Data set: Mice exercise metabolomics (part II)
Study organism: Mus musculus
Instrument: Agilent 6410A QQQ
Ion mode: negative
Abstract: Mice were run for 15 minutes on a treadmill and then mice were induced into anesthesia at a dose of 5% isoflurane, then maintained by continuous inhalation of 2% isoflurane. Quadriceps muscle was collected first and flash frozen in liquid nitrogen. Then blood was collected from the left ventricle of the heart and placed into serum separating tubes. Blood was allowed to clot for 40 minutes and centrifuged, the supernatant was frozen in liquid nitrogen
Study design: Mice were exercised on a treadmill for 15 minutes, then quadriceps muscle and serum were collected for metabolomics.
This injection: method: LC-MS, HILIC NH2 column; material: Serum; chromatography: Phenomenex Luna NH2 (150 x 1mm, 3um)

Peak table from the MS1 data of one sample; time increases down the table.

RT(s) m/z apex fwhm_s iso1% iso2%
1227 344.003 3.0e3 52 - -
1227 253.028 2.5e3 89 - -
1227 270.938 2.1e3 12 - -
1227 260.888 1.7e3 32 - -
1228 1045.703 2.5e3 10 - -
1229 122.974 2.6e3 94 - -
1231 285.053 2.8e3 81 - -
1233 176.053 3.9e3 175 - -
1233 255.241 3.3e3 40 - -
1233 248.879 2.4e3 11 - -
1235 236.870 2.2e3 9 - -
1235 177.049 1.6e3 7 - -
1237 138.948 4.9e3 90 - -
1238 285.105 1.9e3 23 - -
1239 156.994 1.7e3 20 - -
1240 310.901 2.5e3 17 - -
1240 234.928 1.9e3 25 - -
1241 254.965 2.1e3 31 - -
1241 233.055 1.9e3 23 - -
1243 156.958 4.0e3 28 - -
1243 234.932 2.1e3 11 - -
1244 165.030 1.6e3 49 - -
1246 192.960 1.9e3 49 - -
1247 336.906 2.7e3 37 - -
1247 177.046 2.0e3 50 - -
1247 214.925 1.9e3 9 - -
1248 270.886 4.1e3 51 - -
1249 283.271 1.6e3 58 - -
1250 238.908 1.7e3 25 - -
1251 248.876 2.3e3 72 - -
1252 254.898 2.2e3 32 - -
1252 249.028 1.9e3 28 - -
1252 121.036 1.8e3 94 - -
1252 272.885 1.7e3 35 - -
1253 176.937 2.1e3 72 - -
1253 157.132 1.6e3 12 - -
1254 292.899 5.2e3 55 - -
1254 233.931 2.7e3 47 - -
1254 433.301 1.7e3 89 25 -
1255 132.943 5.8e3 56 - -
1258 258.929 2.4e3 43 - -
1259 234.930 2.4e3 32 - -
1259 254.968 2.1e3 14 - -
1260 255.240 3.3e3 56 - -
1260 285.052 2.3e3 12 20 -
1262 285.103 2.1e3 14 - -
1267 116.969 6.3e3 268 - -
1267 157.129 1.6e3 58 - -
1268 270.935 2.3e3 59 - -
1268 193.061 1.6e3 28 - -
1270 285.107 2.1e3 17 - -
1271 258.931 1.7e3 14 - -
1280 98.958 2.6e3 94 - -
1281 233.052 2.2e3 56 - -
1285 188.943 2.2e3 10 - -
1285 254.962 1.9e3 7 - -
1288 204.919 4.3e3 30 - -
1288 285.106 2.1e3 19 - -
1291 114.932 2.7e3 39 - -
1293 234.929 2.1e3 15 - -
1294 270.935 1.9e3 20 27 -
1295 176.937 2.1e3 25 - -
1295 249.029 1.7e3 31 - -
1297 220.894 3.1e3 16 - -
1297 188.909 2.0e3 16 - -
1299 254.965 2.3e3 58 - -
1300 254.902 2.0e3 14 - -
1301 156.956 4.4e3 55 - -
1301 176.051 3.2e3 16 - -
1301 188.942 2.1e3 11 - -
1301 285.101 1.9e3 12 - -
1301 177.047 1.8e3 34 - -
1302 134.977 2.7e3 16 - -
1305 982.015 3.1e3 88 - -
1305 233.930 2.2e3 28 - -
1305 982.997 2.0e3 88 - -
1305 234.928 1.9e3 11 - -
1309 978.979 6.7e3 88 - -
1309 966.001 6.4e3 88 - -
1309 955.973 6.2e3 88 - -
1309 805.988 5.4e3 88 18 -
1309 957.971 2.2e3 88 - -
1309 258.928 2.2e3 24 - -
1312 116.972 6.5e3 5 - -
1313 138.952 3.7e3 5 - -
1313 176.059 3.0e3 4 - -
1314 156.961 4.8e3 5 - -
1314 132.947 4.6e3 5 - -
1314 188.946 1.9e3 12 - -
1315 141.028 2.8e3 5 - -
1315 94.989 2.1e3 5 - -
1318 805.988 6.3e3 283 - -
1319 188.942 2.1e3 9 - -
1323 220.897 2.6e3 14 - -
1323 98.959 2.5e3 278 - -
1323 188.913 1.8e3 12 - -
1324 156.955 5.0e3 9 - -
1325 176.989 3.2e3 170 - -
1325 214.918 1.9e3 9 - -
1326 194.948 6.7e3 8 - -
